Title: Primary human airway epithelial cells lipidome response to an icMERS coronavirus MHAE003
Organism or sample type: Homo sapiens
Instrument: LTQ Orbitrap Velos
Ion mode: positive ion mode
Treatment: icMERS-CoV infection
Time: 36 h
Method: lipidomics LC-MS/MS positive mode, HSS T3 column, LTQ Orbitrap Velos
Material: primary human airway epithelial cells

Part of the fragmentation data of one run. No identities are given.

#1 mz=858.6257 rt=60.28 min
195.1500=408,196.2127=7568,246.1585=3051,263.1991=200,468.4389=203,603.7144=1025,673.7952=9999,717.8541=483,744.8773=226,746.8599=296,799.0061=226,800.7202=649,840.0967=450,840.9741=1581.

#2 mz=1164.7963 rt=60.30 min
569.7889=5976,578.4742=9559,587.4737=7893,604.4427=6717,613.9282=4510,656.1848=4105,659.8251=8882,676.7838=3700,700.7894=6336,802.9675=4540,839.1768=3527,930.8671=9940,942.9442=3840,950.9889=3747,1002.0610=9594,1009.5574=3878,1053.2703=3640,1065.6230=3490,1107.2128=9999,1120.4495=4357,1135.0660=3744,1146.7307=9757.

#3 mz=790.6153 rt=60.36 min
124.9997=299,184.0731=9999,185.0768=3032,186.0774=2077,187.0810=236.

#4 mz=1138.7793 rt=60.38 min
419.3894=2578,506.5352=6415,508.6964=2666,534.5532=8173,559.3547=3615,578.6117=6210,634.5725=2486,652.9941=9838,681.1387=2685,774.9940=2854,784.1309=2695,801.0603=3391,854.7574=3884,1018.0089=9169,1021.9679=3523,1027.4012=4094,1038.9014=5253,1064.1194=4758,1065.4111=3476,1096.4128=5820,1098.1632=4382,1121.1390=9999.

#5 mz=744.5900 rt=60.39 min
184.0982=8280,184.8769=297,364.3622=274,365.4346=454,366.3985=319,378.4326=262,390.4692=325,391.4185=499,392.4851=302,405.4036=353,406.4893=285,480.5797=286,489.2122=576,504.5127=596,603.7217=9999,604.5884=200,612.8099=545,613.8970=1141,684.6996=221,711.3649=269,725.8789=340,726.8608=1344.

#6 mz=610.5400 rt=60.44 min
149.0450=767,167.0555=305,221.0841=2012,239.0947=1129,253.2161=369,267.2689=330,281.0514=1165,281.2471=357,282.2520=370,283.2625=409,285.0098=1473,295.2989=317,296.3302=596,299.0618=1320,300.3279=298,355.0696=9999,400.9839=585,415.0375=941,418.9962=557,576.6064=295,591.6747=354,592.5952=357.

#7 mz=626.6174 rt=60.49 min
355.6620=232,442.7181=244,482.6802=520,505.7784=319,510.8752=215,514.5625=629,552.8678=235,568.7206=1708,569.8025=1477,570.6422=9340,580.9157=253,581.8095=517,590.8961=246,591.8794=418,607.8055=638,608.8350=9999,609.6459=756.

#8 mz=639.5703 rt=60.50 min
284.3030=3167,285.3024=457,311.3784=5416,312.3847=5058,383.6527=283,483.6841=309,496.6797=255,497.6634=330,527.5669=1300,565.7925=512,579.7300=245,581.8088=428,583.5768=5384,584.5115=452,593.8038=263,603.8719=740,604.8330=634,608.8505=236,609.7769=449,620.8048=2123,621.7627=9999,622.8369=1287.

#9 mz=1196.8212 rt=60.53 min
371.4140=3788,471.5177=2593,652.0184=4537,694.0089=2776,710.8579=6699,729.9285=2363,746.9307=3187,771.1077=2580,873.1403=8827,902.4545=3262,918.8522=2855,955.2655=3608,990.1095=4548,1035.0087=9999,1049.3087=2713,1085.2191=8303,1138.4075=7168,1151.6288=3773,1161.3075=3222,1177.0426=5549,1178.2721=4785,1179.4510=6029.

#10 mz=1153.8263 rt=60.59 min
405.1721=1863,470.4995=1774,496.6601=2025,498.5246=3332,541.4117=2092,552.5261=5454,570.6569=3176,631.8051=2491,668.0410=1952,743.8860=1894,829.8798=1866,833.4825=1775,850.2054=1686,889.2863=2705,937.1803=2837,945.2467=2373,968.1776=3298,1004.1481=1753,1016.1478=1759,1043.2430=7597,1110.9135=2120,1137.0032=9999.

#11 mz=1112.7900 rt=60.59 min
498.6048=9999,514.6963=1972,525.5874=2362,554.7235=3103,556.6292=1897,587.7146=2272,588.8690=2101,608.8280=2196,654.9993=3610,721.8956=2350,775.9172=1686,837.0414=2595,868.3745=2619,893.0903=2676,951.2155=3742,956.4756=2033,959.9923=2993,1000.2168=3925,1001.3258=3730,1039.8419=2585,1095.0767=9442,1104.3185=1885.

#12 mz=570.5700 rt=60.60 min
97.1013=1558,266.2845=1211,267.2873=2025,284.2951=2643,285.2982=3332,286.3012=1502,296.3311=3699,297.3348=4520,300.3262=9473,301.3297=9999,302.3321=1332,312.3263=2726,313.3298=3178,510.4674=1158,533.5877=846,551.6006=7550,552.5573=5797.

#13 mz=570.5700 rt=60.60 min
551.1468=347,551.7880=9999,552.7302=4907.

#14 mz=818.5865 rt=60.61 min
124.9995=389,156.1381=1709,179.9816=272,184.0731=9999,185.0767=3034,186.0776=2854,187.0807=749,373.2401=660,441.2094=229,459.2271=208,633.5750=429,677.5424=383,759.5225=223.

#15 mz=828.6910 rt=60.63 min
184.0731=5473,185.0764=588,186.0763=215,264.2662=301,282.2788=439,300.2903=345,309.2784=9999,648.6249=1026,666.6694=331.

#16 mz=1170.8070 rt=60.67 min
568.6990=3137,585.6019=4108,625.9802=1927,666.8505=1693,683.8508=2304,684.8477=6933,693.8699=1929,788.2806=1687,826.1251=2057,830.1659=1943,831.9154=1690,847.0332=2880,950.2042=3319,955.2914=1727,972.2653=1960,1009.0338=9619,1032.3682=2035,1059.1836=2965,1114.6726=2200,1139.2053=3564,1153.2438=9999,1154.2487=1795.

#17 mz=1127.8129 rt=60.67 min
277.7808=1548,419.0607=879,467.4196=1022,498.5421=2357,502.6517=886,523.4923=983,525.9913=884,544.8254=858,661.8926=1053,748.0961=1175,758.8525=1640,760.6761=1070,769.8708=1586,828.9006=1418,843.9767=1090,870.8695=1050,893.0045=991,1032.4274=1027,1068.5396=2344,1075.4080=1915,1085.5031=2062,1110.2762=9999.

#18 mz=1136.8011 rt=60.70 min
226.9763=1382,331.4010=1488,376.6963=675,468.7751=1655,473.4380=1368,489.9735=699,550.6503=1400,563.6324=958,584.1005=638,614.7552=1070,651.0797=9999,713.6804=729,793.4474=1433,805.3568=643,812.8309=9130,870.6792=748,975.2500=1903,1014.7885=939,1029.7931=776,1050.3066=1903,1067.3840=1154,1123.3110=623.

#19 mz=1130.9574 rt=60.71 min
289.3199=1517,328.0429=1561,453.4735=1333,498.6720=1326,528.4495=2595,552.6448=1391,569.5499=2221,626.9570=6553,628.9503=1485,644.9117=9999,760.8308=2026,761.9459=2275,806.9756=2740,820.9865=1911,933.1615=1521,950.4764=1368,969.1146=5387,970.1158=2449,992.2317=2667,1019.1941=2704,1072.7393=1816,1113.2856=4967.

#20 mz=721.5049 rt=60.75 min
184.1397=9999,517.7983=528,555.2192=521,568.8892=513,580.8140=660,599.0279=488,617.8957=640,621.6607=6801,635.8837=613,641.9896=556,660.1084=543,662.7321=923,663.7180=9584,664.7986=1548,676.8293=4231,677.7930=8056,678.6945=1505,679.8733=1020,686.8873=478,704.0802=1429,705.0221=3640,705.8667=1960.

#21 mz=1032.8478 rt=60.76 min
271.2942=2655,371.7102=3860,422.4304=3177,430.4781=9999,472.5650=5547,511.6989=3177,558.6256=2604,564.8342=4945,565.8220=4721,631.7892=2912,692.8773=2264,694.8419=5752,727.6537=2388,745.6545=2467,757.2719=3162,852.8417=2211,917.3188=2633,955.7139=5465,959.3601=5864,975.0363=4909,990.2509=5477,1015.2654=9449.

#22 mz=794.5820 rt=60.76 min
95.0852=630,97.1001=479,120.9660=3413,146.9816=1478,154.8356=351,164.0081=8163,166.9995=322,184.0730=9999,234.1862=341,278.3461=415,359.6952=354,441.0328=394,442.2939=352,588.3358=384,610.8924=407,631.5659=5229,653.5468=9608,666.6245=454,735.5264=851,751.5303=1045.

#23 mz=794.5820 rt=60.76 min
184.1600=554,404.3904=259,607.8907=428,609.8120=329,614.8541=319,631.7325=229,632.8368=1090,639.7946=1092,653.7604=7226,670.8385=218,671.9155=472,696.8545=221,707.9341=284,735.1167=280,735.7570=3908,736.9182=502,751.7676=9999,752.6105=260,759.7351=226,776.2023=294,777.0203=1420,777.7705=298.

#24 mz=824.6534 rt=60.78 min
184.1343=9999,184.8903=1031,454.6997=873,508.5977=422,641.8339=346,683.8232=9715,684.7417=257,764.9135=236,765.8324=1535,766.8456=205,806.2394=227,806.9570=616,807.8163=593.

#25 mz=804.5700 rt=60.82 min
184.1132=1257,185.1397=304,605.7796=397,619.7362=951,641.8523=383,642.8201=1122,663.6278=9999,705.7275=349,746.9093=435,761.8002=1932,786.7963=944,787.9015=235.

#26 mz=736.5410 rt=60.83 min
184.0731=3481,185.0766=837,186.0774=300,266.2839=2325,294.3151=9999.

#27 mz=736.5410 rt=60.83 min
184.1721=6810,185.1268=1778,186.1985=650,448.4993=1183,575.7171=617,595.6991=591,649.6688=795,662.9210=562,663.6782=9999,664.7400=1267,673.9164=581,675.8458=647,676.8881=1143,677.8068=942,679.0165=634,691.9702=602,693.9537=1013,700.9658=654,701.9148=1068,717.9269=2073,718.8707=4866,719.8517=1471.

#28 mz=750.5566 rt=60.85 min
296.3629=495,389.3826=392,454.6989=547,506.8593=597,518.7738=409,541.7232=1066,575.6217=757,587.8374=797,605.1143=932,628.8087=505,645.7352=1078,649.8628=410,655.8210=389,663.6697=9999,667.0326=720,668.0782=543,688.1600=523,705.9086=469,706.7117=566,707.8237=2086,716.0720=402,732.8685=1249.

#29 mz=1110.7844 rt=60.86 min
225.9213=1935,353.1677=2322,355.1379=1542,481.6969=4152,597.0815=3300,607.0009=3292,610.1812=1425,624.9370=4515,746.9036=1229,803.8761=2839,817.9380=3936,821.7909=1906,845.0276=2352,955.3693=4286,1015.3649=2556,1017.6696=1410,1019.3462=1460,1044.4292=1616,1054.7745=9999,1083.8129=2014,1093.4969=2177,1094.5033=7583.

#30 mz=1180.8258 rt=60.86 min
256.0963=1803,506.7235=1672,569.7704=2023,597.1454=2457,630.7844=1405,693.7733=1083,695.0215=9999,835.9482=1169,839.0692=2387,841.8782=1929,856.2209=1633,915.9644=1205,949.9191=1169,964.1851=1221,1017.1650=5541,1018.8254=5971,1072.0227=1097,1078.1505=1739,1123.5984=3130,1151.6133=1815,1163.4098=6713,1164.2495=1143.

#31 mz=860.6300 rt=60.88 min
196.1849=1539,246.0972=3706,248.2526=1105,496.5579=1055,605.8137=3083,663.7325=2186,673.8944=2027,675.1512=2837,675.9514=9999,705.6362=1434,719.7200=5058,773.8744=1608,801.2650=1966,801.9489=3415,802.9010=4748,804.4193=1080,817.7798=1197,825.0972=1158,828.7689=1376,842.1182=2347,843.0282=6059,843.9767=2497.

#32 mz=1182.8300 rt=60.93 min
427.1733=2252,556.8507=1927,588.8759=5170,623.5359=2087,679.2150=3110,694.9330=6301,696.9282=5332,734.0171=6838,858.0018=2147,891.7974=2408,921.3380=1921,924.7286=1939,947.5573=4010,952.3063=2286,982.9927=3310,997.5737=2197,1005.4742=5354,1007.9264=2252,1021.2075=6817,1022.2206=2402,1158.2338=2841,1165.0978=9999.

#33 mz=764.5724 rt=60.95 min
184.0632=1548,185.1231=375,365.4501=1617,523.7665=385,573.6744=213,578.7830=768,579.7753=2739,606.7843=223,623.8153=283,634.5178=219,640.7746=444,663.6064=3835,664.7803=2866,665.6609=9999,666.6350=402,690.7761=331,701.8010=241,706.8368=954,708.7910=331,721.6702=1028,746.8734=939,748.1168=324.

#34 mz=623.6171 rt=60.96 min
369.4463=271,511.5520=385,521.7753=278,551.6758=219,563.8489=448,565.7032=9999,567.4916=6867,578.7221=229,587.7998=385,588.7350=369,604.8887=3611,605.8578=7160,606.7586=1368.

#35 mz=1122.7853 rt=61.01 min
422.3958=2839,483.3661=1897,494.6529=1045,515.6052=1770,536.4443=1520,562.8762=754,616.7480=1540,618.8331=2239,702.8058=2214,709.3725=2261,714.4161=779,809.0463=2341,822.9298=922,830.8645=1069,871.3735=1420,881.9261=1592,899.6868=2673,931.9915=756,1065.1958=2336,1091.1871=2109,1098.1840=771,1105.1461=9999.

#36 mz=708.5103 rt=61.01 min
184.0730=4375,185.0764=629,186.0779=261,266.2859=395,298.7509=223,314.2779=253,316.2827=319,395.7944=201,439.2019=798,495.2650=6933,504.1106=228,551.3278=9999,607.3900=7592,663.4517=2534.

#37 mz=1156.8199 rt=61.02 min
359.3495=1377,467.3304=1604,503.5817=1564,554.4962=1531,596.2864=1680,633.9531=1687,639.6761=1809,669.9480=3816,723.9351=1618,788.2052=1929,799.9713=1168,812.9684=1857,845.1709=1757,872.5781=2465,995.0765=9999,1024.0249=1414,1034.0175=1212,1045.5444=1975,1085.3467=1910,1124.7885=2585,1125.3958=1568,1139.0558=7475.

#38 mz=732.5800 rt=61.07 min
184.1371=1605,341.4123=328,364.4002=9438,365.4176=9999,366.4193=2695,369.4261=1238,390.4454=299,391.4640=572,392.4401=3901,393.4512=5073,394.4384=1594,419.4517=268,713.7888=4209,714.8011=3156.

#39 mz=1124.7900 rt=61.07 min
286.1876=1609,483.6587=1270,522.6635=9999,540.5989=1311,541.7229=1672,594.9386=1752,609.0542=1465,621.0211=2614,637.0427=3194,802.8726=1285,832.1321=2090,860.8562=1620,904.0203=2497,945.2793=1435,951.9983=1490,969.0774=1436,1012.3557=2102,1013.0386=1101,1063.2937=1782,1065.3707=4011,1107.0867=4626,1108.1344=1132.

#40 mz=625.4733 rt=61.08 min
457.2866=478,513.3488=4563,569.4114=9999,625.4738=1449.

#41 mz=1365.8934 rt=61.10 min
668.7843=2890,725.9293=3759,789.1151=2096,799.1182=4189,897.8960=3659,902.9652=2563,912.2314=4971,964.9647=3990,1001.0132=2691,1014.1896=3193,1026.2520=3625,1095.9718=1990,1159.2996=4782,1162.4286=5860,1163.3239=7763,1181.0880=2769,1204.0487=2717,1260.4738=3496,1305.7126=2735,1334.6625=2040,1346.0085=9999,1348.3927=7778.

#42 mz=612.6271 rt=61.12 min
450.7056=540,464.6935=606,468.6635=1446,482.6832=459,496.6610=912,497.6977=712,510.7125=1001,511.7327=545,524.7412=772,525.7331=662,538.7761=769,539.7399=503,552.7529=1053,553.7754=834,557.6197=428,566.7908=1224,567.8081=785,578.8351=506,579.8286=426,594.8622=9999,595.8013=7763,596.5542=672.

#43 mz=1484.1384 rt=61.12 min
364.3678=1535,390.4208=235,392.4046=2981,418.4085=229,589.7909=778,613.7608=1368,712.9359=350,730.7394=4951,731.9988=228,736.8285=309,752.9636=256,753.8497=1605,754.7990=9999,780.8438=576,977.0543=923,981.1290=2240,1005.1428=818.

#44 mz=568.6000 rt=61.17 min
95.0857=213,97.1013=489,109.1013=154,111.1170=301,266.2844=273,267.2684=3750,268.2718=3945,269.2747=656,272.2949=185,282.3157=300,284.2949=782,296.3311=1125,297.3347=215,300.3261=6655,301.3297=153,302.3055=221,311.3140=199,312.3262=524,522.5607=190,549.5797=200,550.6012=447,568.6017=9999.

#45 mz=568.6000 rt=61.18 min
269.3363=1428,522.8298=568,532.7750=1001,549.7452=1393,550.7510=9999,551.7087=791.

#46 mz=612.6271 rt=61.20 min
422.6693=238,450.6879=492,464.6744=375,466.6929=231,468.6563=474,478.7591=271,482.7365=768,492.7522=243,496.7013=1228,506.7655=242,510.7079=799,524.7106=710,536.8109=253,538.7526=686,550.7818=257,552.7878=1061,556.6358=265,566.7733=980,576.8055=320,578.8203=615,594.8286=9999,595.7580=427.

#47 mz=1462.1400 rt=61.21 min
340.4147=593,365.4281=324,392.4605=2920,393.4286=2566,572.7277=226,589.8729=693,590.8055=1023,591.7443=530,712.9329=414,713.8853=248,730.8633=4631,731.8474=9999,732.8323=5571,954.1229=602,955.0985=638,981.1748=1042,982.1730=2217,983.2744=2187,1009.3599=216,1363.3359=237,1385.2017=285.

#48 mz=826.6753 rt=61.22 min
184.0896=4419,185.1109=850,615.8734=500,641.8607=249,657.8729=296,683.7764=534,684.8881=1846,685.8097=9999,739.9507=222,750.8539=210,766.7909=426,767.7672=1736,768.8093=401,791.8964=276,808.0391=226,809.0269=1903.

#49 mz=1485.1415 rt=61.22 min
589.8059=1069,590.8173=289,614.8054=361,615.8640=2086,730.7911=6484,731.8389=869,732.8826=690,738.9384=296,754.7963=1046,755.8563=1723,756.8110=9999,979.1268=2428,1004.9468=239,1007.1869=1643.

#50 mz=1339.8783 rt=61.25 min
371.9841=2364,412.4753=2012,573.1479=2921,660.4796=2988,744.8820=2089,773.0243=6382,815.2086=2588,835.9009=2105,868.6532=2297,929.4877=2718,1015.8745=9802,1037.8392=3447,1128.9491=4613,1136.2574=7070,1137.0112=3237,1161.3186=3948,1164.3027=2215,1185.4501=5550,1201.0955=3574,1218.0061=9999,1228.4921=4639,1260.7570=6077.

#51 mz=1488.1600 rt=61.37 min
390.4058=1974,391.4531=1214,418.4553=954,590.8947=1080,591.8574=976,615.8882=1628,616.7916=1110,730.7870=5331,731.7770=9999,732.8574=4274,739.8459=1687,756.8153=8134,757.9048=8149,758.7240=3852,963.2329=1489,980.2180=3122,981.1318=2242,1008.1531=1786,1009.1216=1739,1090.0034=838,1237.4386=2317,1470.7711=845.

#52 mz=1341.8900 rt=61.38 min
486.4363=3266,729.1013=2483,730.6993=1846,733.0605=2259,746.9346=4863,747.8012=4072,748.8466=2257,766.6176=2646,772.9590=6586,774.0281=5595,774.9290=4714,788.8663=3039,905.3236=3061,1092.5919=2071,1113.3232=3120,1118.3792=4956,1160.8529=2087,1219.2185=4179,1230.3540=3950,1284.0740=4831,1310.2894=2196,1324.5192=9999.

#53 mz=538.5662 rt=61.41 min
183.2024=277,239.9589=507,244.2744=254,281.3227=362,283.1821=458,478.6829=297,480.6654=1310,485.7756=269,492.7997=332,502.9933=418,503.7119=2185,505.2861=927,508.7239=1293,509.8278=254,519.8677=631,520.7268=9999,521.4623=4072.

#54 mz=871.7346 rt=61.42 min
620.7217=225,685.8584=733,686.8368=9999,760.0013=303,810.2877=265,814.0957=326,826.8525=294,839.9792=307,842.3945=253,853.9048=1484,854.9443=262.

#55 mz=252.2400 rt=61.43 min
138.1453=2169,153.1877=2778,155.1809=483,180.2012=9999,180.8263=1054.

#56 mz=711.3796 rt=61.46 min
337.4071=9999,340.0957=2583,437.3080=298,441.4658=408,442.4417=370,454.7024=289,552.7506=373,566.8340=302,577.8167=452,578.7469=273,580.9121=457,590.8274=1254,591.7621=371,612.7233=922,654.6997=393,655.7313=1046,665.7061=1110,666.8380=759,675.0120=348,692.8804=4179,693.8792=4782,694.5446=6425.

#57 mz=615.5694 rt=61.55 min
413.7118=540,440.9955=350,441.7000=1488,442.6835=1185,456.7588=382,469.7561=751,470.7228=903,483.8075=391,484.8025=901,498.8511=540,503.6702=332,531.7569=341,540.8683=388,541.7828=368,557.7586=1037,559.6751=1187,569.9086=344,579.8312=796,580.8997=656,596.8712=8443,597.8268=9999,598.7621=631.

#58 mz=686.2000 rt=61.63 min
149.0448=3501,167.0551=1286,221.0841=4326,222.0843=1187,223.0782=1483,225.0428=3698,239.0945=3164,285.0093=1556,299.0615=2013,341.0175=3730,342.0181=2242,343.0155=3340,355.0697=7431,356.0703=4440,357.0674=6835,359.0284=9203,360.0290=5800,361.0257=8319,429.0883=5639,430.0887=4763,431.0865=9999,477.0006=1126.

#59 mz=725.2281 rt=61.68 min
386.6800=1097,391.4147=780,601.7642=1560,603.7606=810,609.0126=2401,626.8347=1360,630.8153=862,660.0551=2198,661.9666=1185,666.6927=1059,667.8403=1319,668.7064=2269,669.6962=9999,678.0074=770,679.8208=833,681.0367=1008,681.7681=3457,682.8010=2634,690.1377=768,706.8774=7782,707.8416=8017,708.6449=1217.

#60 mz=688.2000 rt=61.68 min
149.0447=3459,151.0415=1667,221.0839=2556,223.0796=2027,225.0430=2676,227.0387=1770,239.0948=1510,287.0065=1898,301.0585=1568,343.0149=3752,355.0692=1656,356.0705=1942,357.0671=5082,358.0679=2103,359.0310=3442,360.0285=3698,361.0256=9999,362.0257=4209,363.0235=3923,431.0863=3020,432.0872=1692,433.0846=2185.

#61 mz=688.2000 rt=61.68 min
283.3268=359,341.2235=339,342.1697=406,343.1549=1269,344.1666=652,345.1910=484,355.1968=484,356.2422=736,357.2011=1886,358.2538=937,359.2449=1065,429.2732=1708,430.2793=2715,431.2603=9999,432.2585=6088,433.2495=8232,447.2865=435,448.3720=266,631.8870=273,655.4471=315,669.8302=362,671.0000=529.

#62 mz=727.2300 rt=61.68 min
363.4371=3169,364.3664=9999,388.4085=3540,391.4481=1246,419.4197=700,586.9099=671,595.8463=3520,596.8134=7602,609.9544=2856,625.8085=800,627.6917=9047,628.7672=2724,667.9025=809,668.8242=1007,669.7308=868,670.8654=1371,671.8428=1215,683.6997=1279,691.1576=845,692.0090=1349,708.7633=3200,709.8361=6240.

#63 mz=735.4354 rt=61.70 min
184.2007=9999,185.1916=858,322.2118=5351,371.2662=450,380.4092=943,495.5328=614,591.7397=1316,592.8116=1938,593.7726=9486,594.7916=2394,615.8676=1380,637.8202=2131,671.8340=415,674.8411=362,677.0405=461,679.8781=511,689.1298=844,689.7610=7094,690.8456=7304,716.8759=3034,717.9982=6235,718.6532=9296.
